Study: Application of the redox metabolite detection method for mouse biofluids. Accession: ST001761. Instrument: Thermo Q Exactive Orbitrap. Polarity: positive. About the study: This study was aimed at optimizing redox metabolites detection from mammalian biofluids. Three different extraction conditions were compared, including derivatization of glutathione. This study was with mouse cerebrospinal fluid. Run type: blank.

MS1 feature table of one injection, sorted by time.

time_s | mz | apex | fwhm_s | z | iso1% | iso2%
57 | 272.149 | 7.1e4 | 15 | - | - | -
72 | 836.766 | 6.5e4 | 12 | - | - | -
74 | 169.122 | 6.9e4 | 39 | - | - | -
77 | 194.137 | 7.1e4 | 31 | - | - | -
78 | 435.300 | 6.7e4 | 18 | - | - | -
80 | 204.124 | 6.5e4 | 13 | - | - | -
81 | 272.149 | 6.1e4 | 13 | - | - | -
81 | 488.357 | 6.0e4 | 21 | - | - | -
84 | 389.206 | 6.8e4 | 21 | - | - | -
92 | 848.766 | 6.8e4 | 22 | - | - | -
93 | 372.227 | 6.8e4 | 13 | - | - | -
95 | 314.195 | 5.8e4 | 12 | - | - | -
98 | 240.123 | 6.5e4 | 15 | - | - | -
98 | 664.461 | 6.5e4 | 10 | - | - | -
102 | 116.016 | 5.8e4 | 10 | - | - | -
105 | 160.097 | 6.3e4 | 12 | - | - | -
108 | 386.228 | 7.0e4 | 10 | - | - | -
108 | 232.169 | 6.5e4 | 16 | - | - | -
110 | 398.217 | 7.2e4 | 31 | - | - | -
110 | 240.043 | 6.5e4 | 12 | - | - | -
114 | 301.175 | 6.6e4 | 7 | - | - | -
114 | 335.158 | 6.1e4 | 24 | - | - | -
116 | 313.321 | 6.9e4 | 40 | - | - | -
116 | 183.124 | 6.8e4 | 12 | - | - | -
117 | 186.112 | 6.2e4 | 86 | - | - | -
119 | 662.498 | 7.1e4 | 7 | - | - | -
119 | 196.017 | 6.6e4 | 24 | - | - | -
119 | 906.841 | 6.6e4 | 59 | - | - | -
122 | 900.797 | 6.1e4 | 27 | - | - | -
122 | 136.076 | 5.9e4 | 51 | - | - | -
122 | 166.086 | 5.3e4 | 12 | - | - | -
123 | 157.170 | 6.0e4 | 9 | - | - | -
123 | 852.796 | 4.8e4 | 20 | - | - | -
125 | 127.098 | 6.5e4 | 93 | - | - | -
125 | 189.148 | 6.3e4 | 18 | - | - | -
125 | 336.310 | 6.3e4 | 7 | - | - | -
125 | 118.086 | 6.2e4 | 13 | - | - | -
125 | 226.180 | 5.9e4 | 16 | - | - | -
126 | 341.396 | 6.7e4 | 7 | - | - | -
126 | 184.144 | 6.2e4 | 15 | - | - | -
126 | 303.191 | 6.0e4 | 15 | - | - | -
128 | 236.139 | 6.3e4 | 20 | - | - | -
128 | 380.336 | 6.3e4 | 12 | - | - | -
128 | 137.082 | 6.1e4 | 116 | - | - | -
128 | 271.165 | 4.5e4 | 17 | - | - | -
129 | 159.157 | 5.8e4 | 23 | - | - | -
129 | 276.144 | 5.1e4 | 10 | - | - | -
129 | 169.977 | 4.8e4 | 12 | - | - | -
131 | 141.113 | 6.6e4 | 95 | - | - | -
132 | 173.154 | 7.2e4 | 72 | - | - | -
132 | 824.766 | 6.3e4 | 17 | - | - | -
135 | 288.180 | 6.0e4 | 23 | - | - | -
135 | 256.263 | 5.3e4 | 17 | - | - | -
135 | 424.363 | 4.9e4 | 26 | - | - | -
135 | 330.190 | 4.2e4 | 9 | - | - | -
137 | 150.128 | 6.0e4 | 141 | - | - | -
137 | 879.816 | 5.4e4 | 8 | - | - | -
137 | 150.027 | 5.1e4 | 15 | - | - | -
137 | 326.377 | 5.1e4 | 12 | - | - | -
137 | 156.102 | 5.0e4 | 30 | - | - | -
138 | 874.782 | 7.1e4 | 24 | - | - | -
138 | 445.273 | 6.8e4 | 11 | - | - | -
138 | 124.076 | 5.8e4 | 39 | - | - | -
138 | 178.134 | 5.7e4 | 114 | - | - | -
140 | 190.050 | 5.9e4 | 9 | - | - | -
140 | 187.108 | 5.7e4 | 45 | - | - | -
140 | 364.136 | 5.0e4 | 14 | - | - | -
141 | 156.138 | 6.8e4 | 152 | - | - | -
141 | 212.111 | 5.9e4 | 9 | - | - | -
141 | 285.290 | 5.8e4 | 23 | - | - | -
141 | 205.118 | 4.5e4 | 8 | - | - | -
143 | 131.118 | 5.6e4 | 12 | - | - | -
143 | 116.082 | 3.8e4 | 8 | - | - | -
144 | 851.786 | 6.5e4 | 24 | - | - | -
144 | 140.107 | 6.3e4 | 27 | - | - | -
144 | 130.123 | 6.1e4 | 47 | - | - | -
144 | 212.176 | 6.1e4 | 11 | - | - | -
144 | 116.016 | 5.4e4 | 17 | - | - | -
144 | 186.149 | 4.4e4 | 11 | - | - | -
147 | 276.144 | 5.4e4 | 23 | - | - | -
147 | 932.856 | 5.4e4 | 11 | - | - | -
147 | 180.113 | 5.1e4 | 27 | - | - | -
147 | 546.463 | 4.2e4 | 35 | - | - | -
147 | 109.101 | 4.0e4 | 12 | - | - | -
149 | 394.352 | 6.7e4 | 57 | - | - | -
149 | 103.131 | 5.7e4 | 38 | - | - | -
149 | 129.066 | 3.8e4 | 21 | - | - | -
150 | 164.107 | 6.8e4 | 35 | - | - | -
150 | 309.180 | 6.5e4 | 26 | - | - | -
150 | 209.128 | 6.3e4 | 15 | - | - | -
150 | 664.462 | 6.3e4 | 59 | - | - | -
150 | 240.123 | 5.9e4 | 33 | - | - | -
150 | 192.112 | 5.5e4 | 24 | - | - | -
150 | 404.191 | 5.4e4 | 24 | - | - | -
150 | 131.086 | 5.3e4 | 41 | - | - | -
150 | 169.170 | 4.7e4 | 15 | - | - | -
150 | 149.082 | 4.4e4 | 24 | - | - | -
152 | 324.191 | 6.7e4 | 8 | - | - | -
152 | 232.155 | 6.3e4 | 44 | - | - | -
152 | 377.243 | 6.2e4 | 17 | - | - | -
152 | 336.201 | 5.6e4 | 9 | - | - | -
152 | 395.253 | 5.4e4 | 18 | - | - | -
152 | 195.113 | 4.8e4 | 11 | - | - | -
153 | 229.126 | 6.4e4 | 18 | - | - | -
153 | 290.159 | 5.1e4 | 11 | - | - | -
153 | 183.113 | 3.9e4 | 11 | - | - | -
155 | 166.086 | 6.0e4 | 41 | - | - | -
155 | 159.100 | 4.2e4 | 12 | - | - | -
156 | 808.737 | 5.2e4 | 17 | - | - | -
156 | 518.432 | 4.0e4 | 9 | - | - | -
158 | 319.158 | 5.3e4 | 11 | - | - | -
158 | 380.241 | 4.5e4 | 9 | - | - | -
158 | 227.139 | 4.3e4 | 9 | - | - | -
158 | 520.435 | 4.1e4 | 21 | - | - | -
158 | 408.368 | 3.9e4 | 18 | - | - | -
159 | 169.122 | 6.7e4 | 107 | - | - | -
159 | 173.100 | 4.4e4 | 17 | - | - | -
159 | 327.253 | 3.7e4 | 20 | - | - | -
161 | 900.798 | 5.5e4 | 18 | - | - | -
161 | 928.830 | 5.2e4 | 15 | - | - | -
161 | 190.050 | 4.3e4 | 18 | - | - | -
161 | 250.086 | 4.2e4 | 29 | - | - | -
161 | 181.122 | 3.7e4 | 33 | - | - | -
162 | 824.767 | 5.8e4 | 20 | - | - | -
162 | 364.136 | 4.8e4 | 18 | - | - | -
162 | 150.027 | 4.6e4 | 26 | - | - | -
162 | 145.170 | 4.3e4 | 14 | - | - | -
162 | 200.173 | 4.2e4 | 18 | - | - | -
164 | 656.581 | 5.5e4 | 29 | - | - | -
164 | 879.817 | 4.8e4 | 15 | - | - | -
165 | 836.768 | 5.5e4 | 14 | - | - | -
165 | 189.148 | 5.2e4 | 24 | - | - | -
165 | 312.167 | 4.3e4 | 20 | - | - | -
165 | 355.116 | 4.3e4 | 18 | - | - | -
165 | 148.087 | 3.7e4 | 11 | - | - | -
167 | 159.157 | 5.7e4 | 26 | - | - | -
167 | 820.737 | 4.8e4 | 18 | - | - | -
167 | 280.105 | 4.7e4 | 15 | - | - | -
167 | 206.067 | 3.9e4 | 23 | - | - | -
168 | 822.752 | 6.2e4 | 23 | - | - | -
168 | 851.787 | 5.6e4 | 20 | - | - | -
168 | 874.783 | 5.5e4 | 20 | - | - | -
168 | 147.055 | 5.2e4 | 12 | - | - | -
168 | 684.611 | 4.5e4 | 23 | - | - | -
168 | 796.735 | 4.4e4 | 18 | - | - | -
170 | 932.858 | 6.6e4 | 23 | - | - | -
170 | 852.797 | 5.4e4 | 15 | - | - | -
170 | 628.549 | 5.0e4 | 44 | - | - | -
170 | 228.268 | 4.8e4 | 35 | - | - | -
170 | 168.138 | 4.7e4 | 15 | - | - | -
170 | 464.143 | 4.6e4 | 11 | - | - | -
170 | 173.201 | 4.5e4 | 32 | - | - | -
170 | 849.770 | 4.3e4 | 14 | - | - | -
170 | 139.988 | 4.3e4 | 14 | - | - | -
170 | 580.322 | 3.9e4 | 9 | - | - | -
170 | 223.096 | 3.7e4 | 8 | - | - | -
171 | 185.154 | 5.8e4 | 30 | - | - | -
171 | 81.045 | 3.7e4 | 17 | - | - | -
171 | 162.103 | 3.7e4 | 11 | - | - | -
171 | 139.112 | 3.6e4 | 9 | - | - | -
171 | 200.164 | 3.6e4 | 15 | - | - | -
173 | 150.091 | 3.7e4 | 11 | - | - | -
174 | 74.099 | 5.4e4 | 17 | - | - | -
174 | 182.096 | 4.7e4 | 9 | - | - | -
176 | 240.181 | 4.3e4 | 17 | - | - | -
177 | 415.211 | 5.0e4 | 42 | - | - | -
177 | 326.378 | 3.7e4 | 20 | - | - | -
179 | 128.071 | 6.5e4 | 101 | - | - | -
179 | 160.181 | 5.3e4 | 84 | - | - | -
179 | 518.432 | 4.7e4 | 11 | - | - | -
179 | 407.184 | 4.5e4 | 11 | - | - | -
179 | 186.149 | 4.1e4 | 27 | - | - | -
180 | 145.097 | 7.2e4 | 152 | - | - | -
180 | 289.176 | 6.5e4 | 56 | - | - | -
180 | 232.155 | 5.8e4 | 23 | - | - | -
180 | 211.108 | 4.9e4 | 21 | - | - | -
180 | 183.113 | 4.8e4 | 27 | - | - | -
180 | 261.181 | 4.6e4 | 14 | - | - | -
180 | 472.339 | 4.4e4 | 32 | - | - | -
180 | 131.081 | 4.2e4 | 20 | - | - | -
182 | 165.139 | 7.2e4 | 53 | - | - | -
182 | 131.118 | 7.0e4 | 57 | - | - | -
182 | 261.121 | 6.5e4 | 11 | - | - | -
182 | 235.154 | 6.4e4 | 32 | - | - | -
182 | 184.144 | 6.4e4 | 53 | - | - | -
182 | 196.017 | 6.3e4 | 80 | - | - | -
182 | 167.118 | 6.3e4 | 44 | - | - | -
182 | 124.112 | 5.8e4 | 54 | - | - | -
182 | 212.139 | 5.8e4 | 35 | - | - | -
182 | 221.139 | 5.8e4 | 221 | - | - | -
182 | 190.116 | 5.8e4 | 57 | - | - | -
182 | 138.066 | 5.6e4 | 41 | - | - | -
182 | 124.039 | 5.5e4 | 41 | - | - | -
182 | 155.154 | 5.5e4 | 53 | - | - | -
182 | 118.086 | 5.4e4 | 126 | - | - | -
182 | 144.102 | 5.3e4 | 39 | - | - | -
182 | 243.134 | 5.2e4 | 50 | - | - | -
182 | 291.191 | 5.0e4 | 35 | - | - | -
182 | 260.149 | 5.0e4 | 11 | - | - | -
182 | 196.144 | 4.9e4 | 23 | - | - | -
182 | 87.044 | 4.9e4 | 14 | - | - | -
182 | 180.113 | 4.9e4 | 42 | - | - | -
182 | 129.066 | 4.8e4 | 8 | - | - | -
182 | 283.165 | 4.8e4 | 9 | - | - | -
182 | 152.107 | 4.6e4 | 14 | - | - | -
182 | 223.155 | 4.4e4 | 20 | - | - | -
182 | 110.071 | 4.4e4 | 11 | - | - | -
182 | 176.118 | 4.1e4 | 11 | - | - | -
182 | 152.082 | 4.1e4 | 18 | - | - | -
182 | 152.071 | 4.1e4 | 8 | - | - | -
183 | 206.140 | 6.1e4 | 71 | - | - | -
183 | 137.107 | 5.8e4 | 125 | - | - | -
183 | 97.991 | 5.8e4 | 77 | - | - | -
183 | 185.117 | 5.7e4 | 150 | - | - | -
183 | 171.185 | 5.3e4 | 41 | - | - | -
183 | 168.123 | 5.3e4 | 42 | - | - | -
183 | 758.219 | 4.2e4 | 15 | - | - | -
185 | 404.191 | 5.7e4 | 87 | - | - | -
185 | 305.251 | 5.6e4 | 57 | - | - | -
185 | 215.102 | 5.4e4 | 12 | - | - | -
185 | 139.018 | 5.0e4 | 12 | - | - | -
186 | 138.091 | 5.5e4 | 42 | - | - | -
186 | 230.077 | 5.2e4 | 48 | - | - | -
186 | 141.066 | 5.1e4 | 20 | - | - | -
186 | 115.075 | 4.7e4 | 35 | - | - | -
186 | 151.123 | 3.7e4 | 18 | - | - | -
186 | 343.187 | 3.5e4 | 15 | - | - | -
188 | 190.098 | 6.5e4 | 250 | - | - | -
188 | 219.160 | 5.0e4 | 20 | - | - | -
188 | 319.158 | 4.3e4 | 24 | - | - | -
188 | 148.086 | 4.3e4 | 33 | - | - | -
189 | 239.128 | 5.7e4 | 12 | - | - | -
189 | 196.089 | 5.2e4 | 59 | - | - | -
189 | 512.415 | 5.0e4 | 62 | - | - | -
189 | 145.170 | 4.9e4 | 65 | - | - | -
189 | 138.055 | 4.6e4 | 17 | - | - | -
189 | 316.161 | 4.3e4 | 41 | - | - | -
189 | 247.226 | 4.0e4 | 17 | - | - | -
191 | 169.108 | 4.1e4 | 11 | - | - | -
192 | 405.205 | 6.8e4 | 78 | - | - | -
192 | 171.123 | 5.8e4 | 9 | - | - | -
192 | 244.155 | 3.1e4 | 9 | - | - | -
194 | 424.186 | 6.9e4 | 42 | - | - | -
194 | 323.160 | 4.6e4 | 18 | - | - | -
194 | 252.048 | 4.6e4 | 18 | - | - | -
194 | 156.102 | 4.6e4 | 17 | - | - | -
194 | 200.164 | 4.6e4 | 15 | - | - | -
194 | 185.128 | 4.5e4 | 15 | - | - | -
194 | 307.041 | 4.1e4 | 12 | - | - | -
194 | 208.144 | 3.8e4 | 9 | - | - | -
195 | 209.069 | 5.1e4 | 87 | - | - | -
195 | 315.007 | 4.9e4 | 20 | - | - | -
195 | 194.077 | 4.6e4 | 18 | - | - | -
195 | 103.131 | 4.5e4 | 9 | - | - | -
195 | 461.138 | 4.5e4 | 17 | - | - | -
195 | 422.184 | 4.3e4 | 12 | - | - | -
195 | 170.081 | 4.0e4 | 8 | - | - | -
195 | 224.128 | 3.9e4 | 17 | - | - | -
195 | 121.040 | 3.7e4 | 20 | - | - | -
195 | 171.053 | 3.6e4 | 23 | - | - | -
195 | 426.164 | 3.6e4 | 11 | - | - | -
197 | 339.620 | 6.8e4 | 39 | - | - | -
197 | 464.143 | 5.5e4 | 17 | - | - | -
197 | 122.060 | 4.3e4 | 20 | - | - | -
197 | 212.128 | 3.9e4 | 15 | - | - | -
198 | 205.118 | 6.5e4 | 123 | - | - | -
198 | 173.120 | 5.2e4 | 50 | - | - | -
198 | 332.999 | 5.2e4 | 17 | - | - | -
198 | 403.305 | 4.9e4 | 17 | - | - | -
198 | 176.092 | 4.5e4 | 32 | - | - | -
200 | 186.185 | 6.4e4 | 233 | - | - | -
200 | 251.054 | 4.7e4 | 21 | - | - | -
200 | 200.172 | 4.6e4 | 44 | - | - | -
200 | 214.180 | 4.5e4 | 27 | - | - | -
200 | 135.080 | 4.4e4 | 11 | - | - | -
200 | 212.060 | 3.1e4 | 14 | - | - | -
201 | 254.149 | 4.5e4 | 9 | - | - | -
203 | 212.112 | 6.8e4 | 42 | - | - | -
203 | 297.147 | 6.3e4 | 95 | - | - | -
203 | 116.016 | 5.3e4 | 68 | - | - | -
203 | 656.251 | 5.3e4 | 92 | - | - | -
203 | 758.220 | 5.2e4 | 15 | - | - | -
203 | 383.204 | 5.1e4 | 77 | - | - | -
203 | 110.071 | 4.9e4 | 21 | - | - | -
203 | 178.108 | 4.5e4 | 24 | - | - | -
203 | 415.042 | 4.4e4 | 17 | - | - | -
203 | 215.103 | 4.3e4 | 12 | - | - | -
203 | 148.025 | 3.9e4 | 9 | - | - | -
204 | 384.212 | 5.4e4 | 27 | - | - | -
204 | 380.337 | 3.8e4 | 17 | - | - | -
204 | 284.331 | 3.8e4 | 17 | - | - | -
206 | 159.065 | 4.2e4 | 24 | - | - | -
206 | 169.977 | 3.7e4 | 14 | - | - | -
206 | 183.102 | 3.6e4 | 9 | - | - | -
210 | 152.995 | 4.1e4 | 24 | - | - | -
210 | 144.102 | 3.6e4 | 17 | - | - | -
210 | 226.097 | 3.1e4 | 12 | - | - | -
212 | 113.035 | 7.1e4 | 108 | - | - | -
212 | 391.189 | 6.0e4 | 89 | - | - | -
212 | 570.456 | 5.7e4 | 17 | - | - | -
212 | 206.067 | 4.8e4 | 11 | - | - | -
212 | 129.066 | 4.6e4 | 38 | - | - | -
212 | 539.163 | 4.5e4 | 17 | - | - | -
212 | 196.181 | 4.2e4 | 27 | - | - | -
212 | 291.191 | 4.0e4 | 12 | - | - | -
212 | 238.091 | 3.9e4 | 14 | - | - | -
212 | 186.113 | 3.7e4 | 26 | - | - | -
212 | 150.091 | 3.7e4 | 9 | - | - | -
212 | 223.096 | 3.6e4 | 18 | - | - | -
212 | 138.091 | 3.6e4 | 14 | - | - | -
212 | 900.798 | 3.3e4 | 9 | - | - | -
213 | 426.164 | 4.5e4 | 14 | - | - | -
213 | 449.293 | 3.7e4 | 21 | - | - | -
213 | 445.120 | 3.4e4 | 14 | - | - | -
215 | 364.136 | 4.8e4 | 20 | - | - | -
215 | 712.643 | 4.4e4 | 14 | - | - | -
215 | 181.122 | 4.3e4 | 24 | - | - | -
215 | 685.615 | 4.1e4 | 15 | - | - | -
215 | 906.842 | 3.8e4 | 14 | - | - | -
216 | 177.091 | 5.2e4 | 66 | - | - | -
218 | 251.054 | 4.7e4 | 21 | - | - | -
218 | 178.035 | 4.1e4 | 33 | - | - | -
218 | 315.007 | 3.3e4 | 15 | - | - | -
218 | 214.984 | 3.2e4 | 14 | - | - | -
219 | 424.186 | 5.7e4 | 57 | - | - | -
219 | 186.149 | 4.7e4 | 23 | - | - | -
219 | 464.144 | 4.5e4 | 44 | - | - | -
219 | 326.378 | 4.0e4 | 14 | - | - | -
219 | 308.279 | 3.5e4 | 11 | - | - | -
219 | 218.139 | 3.5e4 | 17 | - | - | -
221 | 212.074 | 4.8e4 | 24 | - | - | -
222 | 478.389 | 4.4e4 | 8 | - | - | -
222 | 262.165 | 4.2e4 | 14 | - | - | -
222 | 139.112 | 4.1e4 | 23 | - | - | -
224 | 148.035 | 3.2e4 | 15 | - | - | -
227 | 215.103 | 5.6e4 | 36 | - | - | -
227 | 103.131 | 4.1e4 | 33 | - | - | -
227 | 159.065 | 3.7e4 | 8 | - | - | -
227 | 87.044 | 3.6e4 | 9 | - | - | -
228 | 235.154 | 4.4e4 | 29 | - | - | -
228 | 183.102 | 4.3e4 | 9 | - | - | -
230 | 268.104 | 5.9e4 | 18 | - | - | -
230 | 173.154 | 4.6e4 | 30 | - | - | -
231 | 131.118 | 3.6e4 | 11 | - | - | -
233 | 252.048 | 4.2e4 | 15 | - | - | -
233 | 448.350 | 4.2e4 | 145 | - | - | -
233 | 138.091 | 4.2e4 | 11 | - | - | -
233 | 150.091 | 3.7e4 | 8 | - | - | -
234 | 708.512 | 6.0e4 | 69 | - | - | -
234 | 242.223 | 5.6e4 | 56 | - | - | -
234 | 113.071 | 5.4e4 | 17 | - | - | -
234 | 296.051 | 5.0e4 | 47 | - | - | -
234 | 341.397 | 4.9e4 | 157 | - | - | -
234 | 139.018 | 4.8e4 | 54 | - | - | -
234 | 550.217 | 4.8e4 | 21 | - | - | -
234 | 417.377 | 4.8e4 | 15 | - | - | -
234 | 205.144 | 4.6e4 | 56 | - | - | -
234 | 306.300 | 4.1e4 | 15 | - | - | -
234 | 206.067 | 4.0e4 | 29 | - | - | -
234 | 305.251 | 4.0e4 | 20 | - | - | -
234 | 378.357 | 3.7e4 | 12 | - | - | -
234 | 198.124 | 3.6e4 | 14 | - | - | -
234 | 608.385 | 3.5e4 | 12 | - | - | -
236 | 232.155 | 4.0e4 | 45 | - | - | -
236 | 180.149 | 3.6e4 | 27 | - | - | -
237 | 215.077 | 5.1e4 | 18 | - | - | -
237 | 193.134 | 3.3e4 | 11 | - | - | -
239 | 111.055 | 3.8e4 | 23 | - | - | -
239 | 108.081 | 3.8e4 | 57 | - | - | -
239 | 358.201 | 3.3e4 | 21 | - | - | -
240 | 616.477 | 5.6e4 | 35 | - | - | -
240 | 510.311 | 5.6e4 | 120 | - | - | -
240 | 685.615 | 4.3e4 | 24 | - | - | -
240 | 478.389 | 4.0e4 | 24 | - | - | -
240 | 307.041 | 3.9e4 | 15 | - | - | -
240 | 185.154 | 3.6e4 | 15 | - | - | -
242 | 588.447 | 6.7e4 | 182 | - | - | -
242 | 127.098 | 4.7e4 | 42 | - | - | -
242 | 182.129 | 4.5e4 | 15 | - | - | -
242 | 383.203 | 4.5e4 | 12 | - | - | -
242 | 159.100 | 4.5e4 | 14 | - | - | -
242 | 183.124 | 4.0e4 | 17 | - | - | -
242 | 157.097 | 3.8e4 | 17 | - | - | -
242 | 180.102 | 3.3e4 | 8 | - | - | -
243 | 168.138 | 4.5e4 | 18 | - | - | -
243 | 234.134 | 4.1e4 | 18 | - | - | -
243 | 178.108 | 4.0e4 | 11 | - | - | -
243 | 227.200 | 3.5e4 | 8 | - | - | -
243 | 176.092 | 3.2e4 | 14 | - | - | -
243 | 626.534 | 3.2e4 | 11 | - | - | -
245 | 169.122 | 6.2e4 | 202 | - | - | -
245 | 178.986 | 4.9e4 | 89 | - | - | -
245 | 197.154 | 4.2e4 | 11 | - | - | -
246 | 654.566 | 7.1e4 | 27 | - | - | -
246 | 520.436 | 6.9e4 | 178 | - | - | -
246 | 712.643 | 6.4e4 | 116 | - | - | -
248 | 364.342 | 4.7e4 | 45 | - | - | -
248 | 315.007 | 4.6e4 | 26 | - | - | -
248 | 207.124 | 4.3e4 | 92 | - | - | -
248 | 447.160 | 4.1e4 | 30 | - | - | -
